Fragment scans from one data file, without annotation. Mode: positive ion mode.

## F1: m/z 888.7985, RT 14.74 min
Ion m/z	RA
85.4052	0.326
104.2379	0.306
122.3609	0.346
215.7951	0.454
589.5173	1.000

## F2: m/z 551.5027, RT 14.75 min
Ion m/z	RA
52.9559	0.295
131.0975	0.341
185.1622	0.335
266.2845	0.367
551.5015	1.000

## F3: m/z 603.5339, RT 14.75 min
Ion m/z	RA
162.0493	0.578
196.8760	0.528
249.7800	0.564
603.5315	1.000

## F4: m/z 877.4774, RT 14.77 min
Ion m/z	RA
81.0696	0.037
83.0852	0.038
95.0853	0.054
97.1009	0.033
109.1011	0.031
265.2516	0.066
577.5170	0.571
578.5208	1.000
603.5324	0.211
604.5363	0.461

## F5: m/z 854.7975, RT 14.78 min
Ion m/z	RA
316.3121	0.198
552.5076	0.307
553.5078	0.459
554.5099	0.413
555.5114	0.390
578.5217	0.194
579.5278	0.740
580.5254	1.000
581.5306	0.528
840.5760	0.178

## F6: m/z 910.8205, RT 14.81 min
Ion m/z	RA
71.0853	0.662
74.0287	0.257
85.1007	0.331
361.3152	0.385
563.5363	1.000
593.4750	0.385
859.2698	0.383

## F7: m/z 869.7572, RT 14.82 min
Ion m/z	RA
235.2425	0.093
309.8778	0.119
330.2165	0.089
345.7711	0.097
516.7896	0.116
562.6819	0.109
751.2474	0.123
869.7566	1.000

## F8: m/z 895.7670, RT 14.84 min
Ion m/z	RA
85.2647	0.152
88.5777	0.154
91.2953	0.174
120.6649	0.138
124.7592	0.168
256.4347	0.160
262.2394	0.172
318.5814	0.173
551.2397	0.175
895.7719	1.000

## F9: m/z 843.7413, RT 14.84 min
Ion m/z	RA
70.9584	0.128
104.8717	0.142
239.7275	0.157
351.7540	0.154
355.9262	0.153
470.2902	0.174
843.7368	1.000

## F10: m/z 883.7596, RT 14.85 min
Ion m/z	RA
141.8650	0.174
166.8170	0.152
250.9936	0.197
387.8916	0.209
389.3551	0.196
717.3549	0.197
883.7559	1.000

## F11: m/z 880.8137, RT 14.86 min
Ion m/z	RA
80.0005	0.875
131.1162	0.837
164.9855	1.000
165.2101	0.856
393.1573	0.988

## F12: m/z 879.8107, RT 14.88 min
Ion m/z	RA
248.2885	0.268
360.7685	0.309
577.5142	0.295
578.5197	0.630
579.5223	0.948
580.5263	1.000
605.5306	0.566
606.5457	0.397
782.4227	0.281
867.6038	0.287

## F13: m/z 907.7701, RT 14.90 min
Ion m/z	RA
83.0721	0.212
604.2236	0.263
625.1872	0.285
728.7725	0.287
907.7755	1.000

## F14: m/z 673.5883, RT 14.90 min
Ion m/z	RA
81.8973	0.340
124.8283	0.317
169.8996	0.314
187.1295	0.320
198.7808	0.294
305.2449	0.416
346.8464	0.340
394.3494	0.399
673.5809	1.000

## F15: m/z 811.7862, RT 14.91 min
Ion m/z	RA
57.0702	0.870
75.0623	0.841
84.0079	0.790
142.8755	0.839
219.9662	0.894
451.7831	0.932
687.3190	0.852
741.4005	1.000
756.4982	0.968

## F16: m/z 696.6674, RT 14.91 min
Ion m/z	RA
55.7523	0.720
74.8559	0.856
209.2168	0.955
227.6531	1.000
297.5944	0.852
362.5860	0.978
533.1296	0.948

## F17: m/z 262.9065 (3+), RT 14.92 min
Ion m/z	RA
142.9477	0.178
164.9294	1.000
190.3474	0.036
244.8966	0.165
262.9052	0.046
265.9780	0.037
390.0001	0.038
509.4377	0.044
576.2016	0.039
608.0469	0.038

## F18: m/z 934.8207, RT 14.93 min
Ion m/z	RA
162.8309	0.226
193.2463	0.185
273.9411	0.216
645.0284	0.243
649.5157	1.000

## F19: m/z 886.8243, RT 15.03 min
Ion m/z	RA
63.9933	0.731
95.8563	0.788
118.9286	0.823
415.0284	0.933
611.6903	0.915
731.7990	1.000
781.3116	0.920
872.8374	0.980

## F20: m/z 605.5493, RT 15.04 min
Ion m/z	RA
55.0779	0.550
56.0575	0.658
308.7433	0.820
491.2335	0.926
543.2736	0.819
605.5520	1.000

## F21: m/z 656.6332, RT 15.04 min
Ion m/z	RA
57.8791	0.145
91.2916	0.281
91.2968	0.199
92.2150	0.152
97.0354	0.157
103.5001	0.132
129.5594	0.167
150.7770	0.151
369.3496	1.000
420.5910	0.157

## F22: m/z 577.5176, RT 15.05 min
Ion m/z	RA
108.1412	0.727
133.8718	0.724
163.9145	0.701
577.5094	1.000

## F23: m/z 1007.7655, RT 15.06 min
Ion m/z	RA
209.0073	0.206
312.8669	0.199
326.7728	0.219
645.4022	0.191
909.7768	1.000
947.6678	0.242

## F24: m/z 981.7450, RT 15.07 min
Ion m/z	RA
180.8011	0.142
408.7822	0.124
421.8068	0.132
454.9594	0.125
482.7401	0.136
498.5291	0.139
883.7710	1.000

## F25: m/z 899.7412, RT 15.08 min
Ion m/z	RA
72.9701	1.000
81.8864	0.871
238.7793	0.842
246.0302	0.959
330.2275	0.931
441.9391	0.989

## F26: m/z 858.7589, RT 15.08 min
Ion m/z	RA
84.9706	0.087
117.9391	0.097
409.8817	0.104
429.4072	0.115
695.5214	0.144
858.7589	1.000

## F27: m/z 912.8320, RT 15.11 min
Ion m/z	RA
71.0856	0.944
85.1012	0.382
174.2145	0.343
565.2745	0.329
565.5538	1.000
655.9767	0.323

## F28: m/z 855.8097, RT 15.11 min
Ion m/z	RA
73.9577	0.459
553.5137	0.893
580.5296	0.869
581.5370	1.000
716.0682	0.478
750.1090	0.518

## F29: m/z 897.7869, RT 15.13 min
Ion m/z	RA
97.0159	0.109
101.9125	0.107
196.0953	0.106
282.3028	0.105
878.8840	0.143
897.7828	1.000

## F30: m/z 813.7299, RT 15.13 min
Ion m/z	RA
80.9730	0.227
168.1688	0.257
184.0932	0.223
258.7341	0.210
318.3458	0.249
813.7211	1.000

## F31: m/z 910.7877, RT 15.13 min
Ion m/z	RA
86.0603	0.058
192.9096	0.059
266.8042	0.059
594.2337	0.069
625.5208	0.087
655.6749	0.075
910.7894	1.000

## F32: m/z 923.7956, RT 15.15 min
Ion m/z	RA
283.8663	0.167
349.0120	0.165
349.2232	0.180
544.5397	0.203
895.7504	0.189
923.8042	1.000

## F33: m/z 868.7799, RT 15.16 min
Ion m/z	RA
457.8748	0.075
566.5174	0.148
567.5211	0.224
580.5341	0.140
581.5405	0.092
593.5460	0.089
594.5499	0.212
595.5491	0.231
742.4856	0.094
868.7774	1.000

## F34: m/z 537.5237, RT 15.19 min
Ion m/z	RA
57.0335	0.310
57.0700	0.611
71.0853	0.421
85.1011	0.679
275.7041	0.319
482.6754	0.390
537.5195	1.000

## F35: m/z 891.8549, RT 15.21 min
Ion m/z	RA
71.3457	0.936
75.7765	0.887
90.2533	0.927
91.2668	0.832
95.6934	0.917
111.2352	0.974
114.1979	0.972
388.0578	1.000
401.3738	0.980
485.8958	0.994

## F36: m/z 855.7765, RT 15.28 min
Ion m/z	RA
84.0887	0.186
126.1530	0.195
279.9390	0.196
370.7812	0.223
453.7996	0.289
484.5801	0.217
577.7995	0.238
855.7727	1.000

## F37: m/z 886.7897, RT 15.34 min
Ion m/z	RA
113.8922	0.132
118.9669	0.124
396.6640	0.165
400.9641	0.146
601.5107	0.152
625.3531	0.148
647.9381	0.168
756.6185	0.151
826.2601	0.152
886.7831	1.000

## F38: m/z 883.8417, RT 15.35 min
Ion m/z	RA
109.1004	0.198
573.0842	0.260
580.5324	0.717
581.5395	1.000
582.5436	0.592
609.5655	0.829
610.5695	0.396
721.0495	0.251
809.8480	0.286
824.6390	0.292

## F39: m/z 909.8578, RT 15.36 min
Ion m/z	RA
288.8516	0.141
544.3119	0.127
606.5485	0.509
607.5562	0.784
608.5603	1.000
609.5701	0.429
610.5730	0.291
635.5859	0.202
829.9072	0.148
870.9535	0.148

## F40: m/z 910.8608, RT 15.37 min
Ion m/z	RA
68.8256	0.513
77.5117	0.527
78.2986	0.510
100.7679	0.500
112.8903	0.515
150.6491	0.584
365.8346	0.604
608.5571	1.000

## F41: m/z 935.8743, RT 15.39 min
Ion m/z	RA
342.9465	0.687
535.6608	0.691
769.6341	0.798
797.2867	1.000
910.6269	0.815

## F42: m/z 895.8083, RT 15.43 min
Ion m/z	RA
234.0172	0.117
259.2840	0.127
478.0967	0.140
534.7224	0.125
580.5355	0.233
593.5459	0.160
594.5516	0.397
608.5668	0.184
622.5829	0.277
895.8082	1.000

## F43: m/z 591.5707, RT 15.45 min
Ion m/z	RA
57.0701	0.679
138.1370	0.652
186.9035	0.766
372.6948	0.906
524.7521	1.000

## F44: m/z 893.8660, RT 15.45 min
Ion m/z	RA
120.1031	0.856
149.0267	1.000
207.9354	0.908
242.8623	0.705
250.2810	0.846
253.9277	0.847
376.4324	0.912

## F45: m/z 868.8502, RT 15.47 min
Ion m/z	RA
135.0131	0.438
173.0779	0.489
212.1809	0.431
223.2372	0.483
384.2976	0.443
568.5609	0.715
593.5709	0.505
594.5770	1.000
595.5770	0.629
775.8539	0.511

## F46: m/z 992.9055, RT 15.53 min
Ion m/z	RA
69.0707	0.402
105.0936	0.500
116.1374	0.507
210.1563	0.537
220.1120	0.479
270.8421	0.472
300.7556	0.541
647.6296	1.000
650.3126	0.565
757.3071	0.651

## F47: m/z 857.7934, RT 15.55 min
Ion m/z	RA
70.8911	0.194
76.8946	0.181
284.2632	0.252
303.0336	0.218
688.9489	0.259
749.5216	0.312
857.7979	1.000

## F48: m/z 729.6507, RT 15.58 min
Ion m/z	RA
170.0111	0.290
316.0824	0.322
640.0721	0.300
729.6420	1.000

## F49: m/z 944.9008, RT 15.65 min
Ion m/z	RA
97.8905	0.354
124.0458	0.406
243.9252	0.401
324.7260	0.453
523.6353	0.490
548.4669	0.449
645.6104	1.000
775.0246	0.468

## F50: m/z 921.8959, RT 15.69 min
Ion m/z	RA
139.9781	0.727
186.0310	0.641
284.2834	0.716
647.6138	0.729
648.6123	1.000
714.9996	0.763
776.6053	0.745

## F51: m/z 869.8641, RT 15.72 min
Ion m/z	RA
71.0853	0.757
85.1009	0.744
101.1231	0.364
220.0775	0.402
236.8773	0.403
594.5853	0.624
595.5881	1.000
596.5967	0.852
788.2322	0.440

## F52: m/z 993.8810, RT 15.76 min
Ion m/z	RA
332.1002	0.217
453.1915	0.209
514.1553	0.205
553.2393	0.267
993.8729	1.000

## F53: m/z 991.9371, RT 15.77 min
Ion m/z	RA
73.9393	0.843
87.0323	0.739
306.1096	1.000
484.4178	0.906

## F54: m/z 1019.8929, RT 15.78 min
Ion m/z	RA
149.8369	0.132
215.7943	0.119
721.6371	0.150
1019.9001	1.000

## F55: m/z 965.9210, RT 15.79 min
Ion m/z	RA
154.1345	0.470
574.5060	0.578
691.6462	1.000
863.5446	0.522

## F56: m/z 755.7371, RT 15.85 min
Ion m/z	RA
64.9229	0.183
71.0957	0.166
81.0012	0.161
161.1325	0.207
369.3482	0.300
370.3532	0.976
371.3590	1.000
372.3611	0.278
633.5287	0.227
679.8645	0.240

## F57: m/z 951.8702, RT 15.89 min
Ion m/z	RA
80.8712	0.045
195.0447	0.047
385.7592	0.050
678.6421	0.126
680.5853	0.050
805.8426	0.066
951.8655	1.000

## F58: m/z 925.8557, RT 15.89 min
Ion m/z	RA
71.9512	0.072
97.0522	0.078
114.0649	0.081
220.0101	0.081
317.7385	0.098
824.6678	0.097
925.8499	1.000

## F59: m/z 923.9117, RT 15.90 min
Ion m/z	RA
216.8661	0.261
306.8980	0.279
370.2954	0.293
444.8863	0.296
519.7943	0.355
522.4678	0.298
648.6331	0.669
649.6330	0.776
650.6387	1.000
721.6851	0.410

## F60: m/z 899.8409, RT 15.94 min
Ion m/z	RA
101.9061	0.093
159.1012	0.118
285.8596	0.105
409.2267	0.102
761.9418	0.122
838.9356	0.125
899.8395	1.000

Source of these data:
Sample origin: Homo sapiens
Acquired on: Thermo Q Exactive Orbitrap
Sample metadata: strain: CWR22res; material: prostate cancer cells; extract: butanol-methanol 1:1; genotype: empty vector control; condition: CWR22res_EV; chromatography: Reversed phase; Acquity CSH C18 (100 x 2.1mm, 1.7um)
Title: THEM6-mediated lipid remodelling sustains stress resistance in cancer (Part 3)
Accession: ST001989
